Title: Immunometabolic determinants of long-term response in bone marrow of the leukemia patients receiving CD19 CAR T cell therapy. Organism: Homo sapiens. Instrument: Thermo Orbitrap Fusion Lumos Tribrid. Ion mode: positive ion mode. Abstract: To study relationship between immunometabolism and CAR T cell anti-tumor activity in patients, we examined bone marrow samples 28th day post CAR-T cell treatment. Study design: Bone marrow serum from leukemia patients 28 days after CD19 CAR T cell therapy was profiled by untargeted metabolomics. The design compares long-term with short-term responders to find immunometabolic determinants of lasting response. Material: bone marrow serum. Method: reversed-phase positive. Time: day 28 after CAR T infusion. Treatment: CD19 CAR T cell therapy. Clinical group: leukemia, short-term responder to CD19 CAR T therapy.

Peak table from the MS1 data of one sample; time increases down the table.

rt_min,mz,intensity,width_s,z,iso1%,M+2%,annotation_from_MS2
0.99,642.8631,1.4e7,4,1,19,-,
0.99,846.8249,1.4e7,4,1,24,-,
0.99,880.8188,1.3e7,4,1,21,-,
0.99,1076.7930,1.2e7,4,1,23,-,
0.99,914.8122,1.1e7,4,1,26,-,
0.99,1178.7743,1.1e7,4,1,24,-,
0.99,805.3464,1.0e7,4,-,-,-,
0.99,608.8705,1.0e7,4,1,19,-,
0.99,948.8065,9.8e6,4,1,24,-,
0.99,737.3592,9.5e6,4,2,49,-,
0.99,669.3719,9.4e6,4,2,42,-,
0.99,982.7994,8.7e6,4,1,24,-,
0.99,1144.7800,8.2e6,4,1,23,-,
0.99,907.3270,8.0e6,4,2,115,-,
0.99,941.3209,7.9e6,4,-,-,-,
0.99,839.3396,7.9e6,4,-,-,-,
0.99,1050.7869,7.7e6,3,1,19,-,
0.99,703.3654,7.7e6,5,1,13,-,
0.99,873.3334,7.6e6,4,1,16,-,
0.99,1212.7672,7.5e6,3,-,-,-,
0.99,635.3779,7.1e6,4,-,-,-,
0.99,1009.3081,7.0e6,3,-,-,-,
0.99,1016.7938,6.9e6,4,1,30,-,
0.99,1246.7619,6.5e6,3,1,22,-,
0.99,975.3144,6.4e6,4,2,125,-,
1.00,566.8886,1.1e8,5,1,10,4,
1.00,498.9014,9.3e7,5,1,8,3,
1.00,446.8878,1.7e7,5,-,-,-,
1.00,812.8317,1.5e7,4,1,21,-,
1.00,718.8375,1.4e7,5,1,16,9,
1.00,786.8247,1.4e7,4,1,18,10,
1.00,650.8502,1.2e7,5,1,15,9,
1.00,854.8118,1.2e7,4,1,23,-,
1.00,514.8751,1.1e7,4,-,-,-,
1.00,582.8626,1.1e7,4,1,12,11,
1.00,771.3525,8.6e6,4,-,-,-,
1.00,922.7991,8.2e6,4,1,22,12,
1.01,242.9256,2.6e7,5,1,5,7,
1.01,378.9003,1.4e7,4,-,-,-,
1.01,663.8556,1.1e7,2,-,-,-,
1.01,697.8494,9.6e6,2,-,-,-,
1.02,420.8852,4.4e7,2,-,-,-,
1.02,692.8344,4.2e7,2,-,-,-,
1.02,488.8724,3.6e7,2,-,-,-,
1.02,760.8219,3.6e7,2,-,-,-,
1.02,828.8092,2.6e7,2,-,-,-,
1.02,352.8975,2.4e7,2,-,-,-,
1.02,896.7961,1.7e7,2,-,-,-,
1.02,626.8448,1.3e7,2,-,-,-,
1.02,629.8618,1.2e7,2,-,-,-,
1.02,964.7835,1.0e7,2,-,-,-,
1.02,595.8681,8.2e6,2,-,-,-,
1.02,219.0830,7.1e6,2,-,-,-,
1.02,726.8283,6.3e6,2,-,-,-,
1.02,216.9227,6.0e7,2,-,-,-,
1.02,175.1190,2.4e7,3,1,5,-,Arginine; C6H14N4O2 [M+H]+
1.02,255.9780,5.8e6,2,-,-,-,
1.03,191.0403,4.9e7,2,1,5,-,
1.03,169.0583,3.0e7,2,-,-,-,
1.03,206.8938,1.0e7,2,-,-,-,
1.03,156.0768,7.2e6,6,-,-,-,
1.03,208.8909,6.5e6,2,-,-,-,
1.04,130.0498,3.1e7,2,-,-,-,
1.05,162.1123,1.5e8,2,1,8,-,C7H16NO3+
1.05,164.0291,6.5e6,2,-,-,-,
1.06,114.0660,4.7e7,3,1,5,-,C4H8N3O+
1.07,203.0524,1.9e8,3,1,6,1,
1.07,383.1154,1.4e7,3,1,13,3,
1.07,136.0479,7.9e6,3,1,4,-,
1.07,261.0109,6.0e6,4,1,6,33,
1.10,118.0861,3.8e7,3,1,5,-,
1.10,129.0657,1.1e7,2,1,6,2,C5H9N2O2+
1.11,132.0766,1.3e7,2,1,4,1,Creatine; C4H9N3O2 [M+H]+
1.12,146.1175,1.4e7,3,1,7,-,C7H16NO2+
1.16,116.0706,9.4e7,2,1,5,-,C5H10NO2+
1.18,187.0577,1.0e7,3,1,6,-,
1.23,144.1019,1.0e7,3,1,6,-,
1.28,371.1012,1.8e7,15,1,30,17,
1.28,355.0699,5.6e6,15,1,27,17,
1.32,160.1332,2.2e7,3,1,9,-,C8H18NO2+
1.32,139.9821,1.1e7,6,1,3,-,
1.37,126.1364,9.3e8,3,1,0,1,
1.37,127.1393,5.2e7,3,1,2,1,
1.37,148.1184,1.1e7,3,1,5,-,
1.38,125.1306,1.7e7,3,-,-,-,
1.40,118.0862,1.1e8,3,1,6,-,C5H12NO2+
1.43,267.0588,1.1e7,2,1,10,-,
1.43,245.0769,6.6e6,3,1,11,-,C9H13N2O6+
1.44,148.0968,5.9e6,2,1,5,-,C6H14NO3+
1.45,314.1235,9.2e6,3,1,16,-,C14H20NO7+
1.48,204.1229,1.3e8,3,1,10,1,C9H18NO4+
1.48,567.0191,7.4e6,2,1,27,-,
1.48,144.1018,6.6e6,2,1,9,-,
1.49,169.0356,4.2e8,2,1,6,-,
1.49,150.0583,7.6e7,2,1,6,4,Methionine; C5H11NO2S [M+H]+
1.49,288.1894,5.4e7,2,1,12,2,
1.49,270.1787,4.1e7,2,1,12,1,
1.49,130.0862,3.0e7,2,1,6,-,C6H12NO2+
1.49,337.0639,1.4e7,2,1,9,-,C10H9N8O6+
1.49,262.1285,7.2e6,3,1,14,-,
1.49,280.1390,7.0e6,3,1,14,-,C11H22NO7+
1.49,191.0175,6.6e6,3,-,-,-,
1.49,170.0324,6.1e6,2,-,-,-,
1.50,133.0317,2.4e7,2,1,5,4,C5H9O2S+
1.50,137.0457,2.3e7,2,1,5,-,
1.50,229.1548,6.9e6,3,1,12,-,C11H21N2O3+
1.51,315.0192,1.2e7,3,1,13,6,
1.52,170.9766,6.6e6,4,1,2,11,
1.56,202.1801,1.5e7,3,1,10,-,4-Hydroxy-1-(2-hydroxyethyl)-2;2;6;6-tetramethylpiperidine; C11H23NO2 [M+H]+
1.57,219.0414,2.5e7,6,1,7,2,
1.58,214.0859,6.3e6,6,1,8,-,
1.59,287.6510,5.8e6,3,2,25,-,
1.61,229.1548,8.3e6,3,1,12,-,C11H21N2O3+
1.61,215.0162,7.3e6,5,1,8,-,
1.66,182.0813,2.1e8,2,1,10,-,Tyrosine; C9H11NO3 [M+H]+
1.66,136.0757,5.8e7,2,1,9,-,C8H10NO+
1.66,165.0546,5.6e7,2,1,10,1,C9H9O3+
1.66,130.0499,2.6e7,3,1,5,-,
1.66,123.0440,2.4e7,2,1,5,-,
1.66,147.0441,1.4e7,2,1,7,-,C9H7O2+
1.66,119.0491,1.2e7,2,-,-,-,C8H7O+
1.81,307.0381,1.4e7,3,1,11,6,
1.85,132.1019,5.0e7,2,-,-,-,
1.88,132.1019,9.1e7,3,1,0,-,
1.88,133.1051,6.5e6,4,1,2,-,
2.08,132.1019,1.7e8,5,1,0,-,
2.08,133.1050,1.1e7,5,1,2,-,
2.23,218.1388,5.7e6,4,1,10,-,
2.48,153.0659,2.0e7,6,1,8,1,C7H9N2O2+
2.93,158.9613,6.2e6,274,1,3,-,
3.27,116.9663,5.9e6,3,-,-,-,
3.35,116.9661,6.3e6,6,-,-,-,
3.58,116.9663,6.3e6,2,-,-,-,
3.71,116.9663,6.3e6,2,-,-,-,
3.75,116.9662,7.1e6,3,-,-,-,
3.96,116.9663,6.9e6,3,-,-,-,
4.16,120.0809,5.5e7,2,1,3,-,
4.19,167.0895,2.0e8,7,1,8,-,
4.19,121.0841,1.2e8,7,1,8,-,
4.19,166.0865,1.1e8,7,-,-,-,
4.19,120.0809,6.9e7,5,1,3,13,
4.20,116.9662,8.1e6,9,-,-,-,
4.27,116.9662,7.6e6,5,-,-,-,
4.55,116.9661,9.0e6,2,-,-,-,
4.60,371.1012,2.3e7,51,1,30,17,
4.60,355.0700,7.1e6,67,-,-,-,
4.73,116.9661,8.8e6,20,-,-,-,
4.90,116.9663,5.9e6,3,-,-,-,
4.99,139.9822,3.2e7,264,1,2,12,
5.37,122.0964,6.1e6,7,1,10,-,
5.76,188.0706,2.8e8,2,1,12,-,
5.76,205.0971,1.7e8,2,1,12,1,Tryptophan; C11H12N2O2 [M+H]+
5.76,146.0600,2.3e7,2,1,10,-,C9H8NO+
5.76,144.0807,1.6e7,2,1,11,-,C10H10N+
5.76,118.0650,1.2e7,2,1,9,-,C8H8N+
5.76,159.0916,9.7e6,2,1,11,-,
5.76,132.0807,6.3e6,2,1,9,-,C9H10N+
5.76,170.0599,6.3e6,2,1,12,-,
5.80,185.1286,1.0e7,3,1,9,-,C9H17N2O2+
5.96,143.0616,5.9e7,3,1,7,-,
5.98,126.0914,6.1e7,2,1,8,-,C7H12NO+
5.98,193.0950,1.8e7,2,1,8,-,
5.98,171.1129,1.3e7,2,1,9,-,Levetiracetam; C8H14N2O2 [M+H]+
5.98,154.0864,1.1e7,2,1,6,-,C8H12NO2+
6.04,453.2458,4.7e7,3,2,50,-,
6.06,296.2146,1.5e7,2,2,33,-,
6.12,207.1492,8.7e6,3,1,12,-,C12H19N2O+
6.13,114.0913,7.9e6,3,1,6,-,
6.15,130.1590,8.4e6,7,1,9,-,
6.29,539.2698,1.6e7,2,2,57,-,
6.32,603.7914,4.3e8,2,2,63,-,
6.32,423.5059,1.1e7,2,3,59,-,
6.32,614.7812,9.4e6,2,2,56,-,
6.32,415.5123,7.9e6,2,-,-,-,
6.32,634.7548,7.5e6,2,2,64,-,
6.32,190.9931,6.7e6,72,-,-,-,
6.33,675.8176,8.8e7,2,2,68,-,
6.34,510.7590,9.1e7,2,2,54,-,
6.34,632.3018,3.8e7,2,2,67,-,
6.35,768.8496,1.1e7,2,2,82,-,
6.40,733.3312,6.9e8,3,2,77,-,
6.40,489.2233,2.3e7,3,3,71,-,
6.40,178.2876,1.3e7,3,-,-,-,
6.40,503.8625,1.2e7,3,3,76,-,
6.40,755.2891,1.1e7,3,2,54,-,
6.40,501.8724,1.0e7,3,3,65,-,
6.40,506.8602,8.0e6,3,3,87,-,
6.40,752.3042,5.6e6,3,2,51,-,
6.41,235.1810,4.2e9,3,1,15,1,C14H23N2O+
6.41,744.3213,1.3e7,3,2,91,-,
6.42,178.2898,9.7e6,5,-,-,-,
6.44,265.1182,4.5e7,2,1,15,-,Phenylacetylglutamine; C13H16N2O4 [M+H]+
6.44,287.1002,1.2e7,2,1,15,-,Phenylacetylglutamine; C13H16N2O4 [M+Na]+
6.44,130.0498,6.7e6,2,1,7,-,
6.45,172.0968,6.1e6,2,-,-,-,Levetiracetam acid; C8H13NO3 [M+H]+
6.49,139.9822,9.2e6,38,-,-,-,
6.49,344.1492,6.3e6,3,1,22,-,C19H22NO5+
6.50,808.8329,4.6e7,3,2,82,-,
6.57,759.8440,7.2e6,3,2,79,-,
6.63,402.1108,2.2e7,2,1,18,3,C16H18F2N3O7+
